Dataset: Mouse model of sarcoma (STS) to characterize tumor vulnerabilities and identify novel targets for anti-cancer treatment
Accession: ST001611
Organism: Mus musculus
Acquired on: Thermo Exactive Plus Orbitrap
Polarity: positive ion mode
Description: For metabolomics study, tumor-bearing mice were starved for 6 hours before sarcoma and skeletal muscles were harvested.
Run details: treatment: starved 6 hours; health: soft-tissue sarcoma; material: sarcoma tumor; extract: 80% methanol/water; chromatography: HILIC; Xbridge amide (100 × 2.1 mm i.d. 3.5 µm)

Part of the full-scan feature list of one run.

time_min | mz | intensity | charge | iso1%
3.78 | 413.266 | 4.8e4 | 1 | 26
3.78 | 84.172 | 4.5e4 | - | -
3.78 | 473.251 | 4.1e4 | 1 | 34
3.78 | 351.100 | 4.1e4 | - | -
3.78 | 437.303 | 2.6e4 | - | -
3.78 | 193.088 | 2.5e4 | - | -
3.78 | 215.125 | 2.4e4 | - | -
3.78 | 285.204 | 2.3e4 | - | -
3.80 | 206.048 | 8.6e4 | - | -
3.80 | 856.584 | 7.5e4 | 1 | 54
3.80 | 151.062 | 4.7e4 | - | -
3.80 | 300.947 | 2.5e4 | - | -
3.80 | 746.511 | 2.4e4 | - | -
3.80 | 335.126 | 2.2e4 | - | -
3.80 | 267.100 | 2.1e4 | - | -
3.82 | 219.134 | 2.2e5 | 1 | 11
3.82 | 540.029 | 4.9e4 | - | -
3.82 | 81.170 | 4.5e4 | - | -
3.82 | 78.286 | 3.8e4 | - | -
3.82 | 814.537 | 2.1e4 | 1 | 60
3.85 | 111.055 | 3.6e5 | 1 | 6
3.85 | 154.061 | 3.2e5 | 1 | 6
3.85 | 792.554 | 2.6e5 | 1 | 49
3.85 | 138.043 | 2.2e5 | - | -
3.85 | 112.051 | 2.0e5 | - | -
3.85 | 79.021 | 1.1e5 | - | -
3.85 | 216.196 | 6.4e4 | - | -
3.85 | 156.042 | 4.8e4 | - | -
3.85 | 97.029 | 4.6e4 | - | -
3.85 | 96.922 | 4.3e4 | - | -
3.85 | 80.948 | 3.4e4 | - | -
3.85 | 179.064 | 2.1e4 | - | -
3.85 | 194.135 | 2.1e4 | - | -
3.85 | 120.966 | 2.1e4 | - | -
3.87 | 192.160 | 2.0e5 | - | -
3.87 | 286.104 | 1.7e5 | 1 | 13
3.87 | 78.174 | 1.5e5 | - | -
3.87 | 772.528 | 1.2e5 | - | -
3.87 | 719.570 | 8.0e4 | 1 | 39
3.87 | 87.063 | 3.6e4 | - | -
3.87 | 669.334 | 2.8e4 | - | -
3.87 | 540.698 | 2.8e4 | - | -
3.87 | 806.631 | 2.7e4 | - | -
3.87 | 212.103 | 2.4e4 | - | -
3.87 | 814.574 | 2.4e4 | - | -
3.87 | 89.841 | 2.4e4 | - | -
3.87 | 324.420 | 2.3e4 | - | -
3.87 | 447.347 | 2.3e4 | - | -
3.91 | 112.051 | 1.5e5 | - | -
3.91 | 733.549 | 3.1e4 | - | -
3.93 | 104.107 | 2.8e5 | - | -
3.93 | 114.091 | 2.5e5 | - | -
3.93 | 818.569 | 1.7e5 | 1 | 49
3.93 | 773.531 | 6.7e4 | - | -
3.93 | 119.035 | 5.3e4 | - | -
3.93 | 405.525 | 4.5e4 | - | -
3.93 | 756.625 | 4.5e4 | - | -
3.93 | 540.364 | 4.4e4 | - | -
3.93 | 198.043 | 3.3e4 | - | -
3.93 | 182.104 | 2.9e4 | - | -
3.93 | 462.147 | 2.7e4 | - | -
3.93 | 193.163 | 2.4e4 | - | -
3.93 | 175.002 | 2.3e4 | - | -
3.96 | 159.028 | 1.3e5 | - | -
3.96 | 137.051 | 1.2e5 | - | -
3.96 | 273.084 | 7.2e4 | - | -
3.96 | 725.558 | 4.6e4 | - | -
3.96 | 137.029 | 3.7e4 | - | -
3.96 | 200.184 | 3.6e4 | - | -
3.96 | 189.123 | 2.8e4 | - | -
3.96 | 714.509 | 2.1e4 | - | -
3.96 | 146.981 | 2.1e4 | - | -
3.98 | 138.043 | 3.0e5 | - | -
3.98 | 137.041 | 1.5e5 | - | -
3.98 | 110.035 | 3.6e4 | - | -
3.98 | 137.037 | 3.4e4 | - | -
3.98 | 288.290 | 2.7e4 | - | -
4.00 | 274.274 | 7.0e4 | - | -
4.00 | 405.273 | 3.6e4 | - | -
4.00 | 86.949 | 2.5e4 | - | -
4.02 | 88.076 | 4.4e5 | - | -
4.02 | 113.035 | 2.1e5 | - | -
4.02 | 137.052 | 9.6e4 | - | -
4.02 | 112.896 | 7.5e4 | - | -
4.02 | 237.137 | 4.8e4 | - | -
4.02 | 114.893 | 2.8e4 | - | -
4.02 | 137.056 | 2.7e4 | - | -
4.02 | 260.928 | 2.5e4 | - | -
4.04 | 111.092 | 3.1e5 | - | -
4.04 | 104.107 | 2.6e5 | - | -
4.04 | 193.131 | 1.8e5 | - | -
4.04 | 115.063 | 1.5e5 | - | -
4.04 | 250.105 | 1.5e5 | 1 | 11
4.04 | 84.172 | 9.8e4 | - | -
4.04 | 209.105 | 5.9e4 | - | -
4.04 | 419.775 | 4.7e4 | 2 | 75
4.04 | 185.115 | 4.3e4 | - | -
4.04 | 435.167 | 4.0e4 | - | -
4.04 | 251.125 | 3.9e4 | - | -
4.04 | 184.065 | 3.9e4 | - | -
4.04 | 301.178 | 3.2e4 | - | -
4.04 | 816.591 | 3.1e4 | - | -
4.04 | 794.512 | 2.8e4 | - | -
4.04 | 703.511 | 2.6e4 | - | -
4.04 | 87.174 | 2.1e4 | - | -
4.06 | 84.061 | 3.0e5 | - | -
4.06 | 404.306 | 8.7e4 | 1 | 30
4.06 | 869.614 | 8.0e4 | 1 | 50
4.06 | 78.286 | 6.8e4 | - | -
4.06 | 363.273 | 2.2e4 | - | -
4.09 | 729.590 | 2.2e5 | 1 | 47
4.09 | 89.729 | 2.1e5 | - | -
4.09 | 768.554 | 1.8e5 | - | -
4.09 | 706.587 | 9.5e4 | - | -
4.09 | 245.077 | 3.4e4 | - | -
4.09 | 703.638 | 3.4e4 | - | -
4.09 | 87.174 | 2.7e4 | - | -
4.09 | 274.201 | 2.7e4 | - | -
4.11 | 740.524 | 8.1e4 | 1 | 60
4.11 | 298.274 | 5.8e4 | - | -
4.11 | 756.609 | 3.1e4 | - | -
4.13 | 282.279 | 2.9e5 | 1 | 22
4.13 | 115.063 | 2.5e5 | 1 | 5
4.13 | 191.085 | 3.8e4 | - | -
4.13 | 280.264 | 3.6e4 | - | -
4.13 | 186.077 | 2.3e4 | - | -
4.15 | 113.035 | 2.2e5 | 1 | 5
4.15 | 138.055 | 3.9e4 | - | -
4.15 | 317.115 | 2.1e4 | - | -
4.17 | 89.616 | 2.1e5 | - | -
4.17 | 226.082 | 1.0e5 | - | -
4.17 | 895.629 | 9.2e4 | 1 | 42
4.17 | 769.557 | 8.8e4 | - | -
4.17 | 339.141 | 4.6e4 | - | -
4.17 | 86.953 | 2.0e4 | - | -
4.20 | 312.196 | 1.5e5 | 1 | 24
4.20 | 114.053 | 3.3e4 | - | -
4.20 | 822.601 | 3.0e4 | - | -
4.20 | 560.406 | 2.6e4 | - | -
4.22 | 130.086 | 1.6e5 | - | -
4.22 | 840.550 | 3.7e4 | 1 | 68
4.22 | 258.109 | 3.3e4 | - | -
4.22 | 213.054 | 3.3e4 | - | -
4.22 | 764.557 | 3.2e4 | - | -
4.22 | 269.101 | 2.1e4 | - | -
4.24 | 136.048 | 1.4e5 | - | -
4.24 | 219.174 | 1.2e5 | 1 | 17
4.24 | 184.170 | 8.3e4 | - | -
4.24 | 264.232 | 7.1e4 | 1 | 27
4.24 | 718.536 | 6.6e4 | 1 | 41
4.24 | 278.186 | 6.0e4 | - | -
4.24 | 371.167 | 5.9e4 | - | -
4.24 | 164.057 | 4.6e4 | - | -
4.24 | 152.022 | 3.4e4 | - | -
4.24 | 555.365 | 3.1e4 | - | -
4.24 | 92.509 | 2.2e4 | - | -
4.24 | 228.122 | 2.2e4 | - | -
4.26 | 139.050 | 4.0e5 | - | -
4.26 | 332.243 | 3.7e5 | 1 | 19
4.26 | 115.063 | 2.5e5 | - | -
4.26 | 437.302 | 2.9e4 | - | -
4.26 | 327.337 | 2.2e4 | - | -
4.28 | 114.073 | 3.9e4 | - | -
4.28 | 231.145 | 2.8e4 | - | -
4.33 | 130.086 | 2.4e5 | 1 | 9
4.33 | 153.041 | 1.9e5 | - | -
4.33 | 89.841 | 1.2e5 | - | -
4.33 | 282.191 | 4.4e4 | - | -
4.33 | 633.394 | 3.0e4 | - | -
4.33 | 89.839 | 2.7e4 | - | -
4.33 | 114.081 | 2.1e4 | - | -
4.35 | 104.107 | 2.4e5 | - | -
4.35 | 336.568 | 4.4e4 | - | -
4.35 | 356.280 | 3.3e4 | - | -
4.35 | 242.284 | 2.1e4 | - | -
4.37 | 166.072 | 3.7e5 | 1 | 6
4.37 | 506.353 | 3.4e4 | - | -
4.42 | 466.322 | 2.7e5 | 1 | 32
4.42 | 144.982 | 4.5e4 | - | -
4.44 | 744.555 | 3.3e5 | 1 | 45
4.44 | 828.551 | 2.2e5 | 1 | 52
4.44 | 794.568 | 1.8e5 | 1 | 51
4.44 | 89.841 | 1.7e5 | - | -
4.44 | 159.051 | 1.3e5 | - | -
4.44 | 304.300 | 7.9e4 | - | -
4.44 | 807.492 | 7.6e4 | - | -
4.44 | 201.641 | 7.4e4 | - | -
4.44 | 206.154 | 6.9e4 | - | -
4.44 | 115.050 | 6.6e4 | - | -
4.44 | 460.275 | 5.8e4 | - | -
4.44 | 170.093 | 5.3e4 | - | -
4.44 | 201.892 | 3.4e4 | - | -
4.44 | 123.989 | 3.3e4 | - | -
4.44 | 181.033 | 2.9e4 | - | -
4.44 | 427.311 | 2.7e4 | - | -
4.44 | 722.512 | 2.5e4 | - | -
4.44 | 334.311 | 2.3e4 | - | -
4.44 | 220.133 | 2.2e4 | - | -
4.44 | 776.231 | 2.0e4 | 1 | 72
4.46 | 381.326 | 6.7e4 | - | -
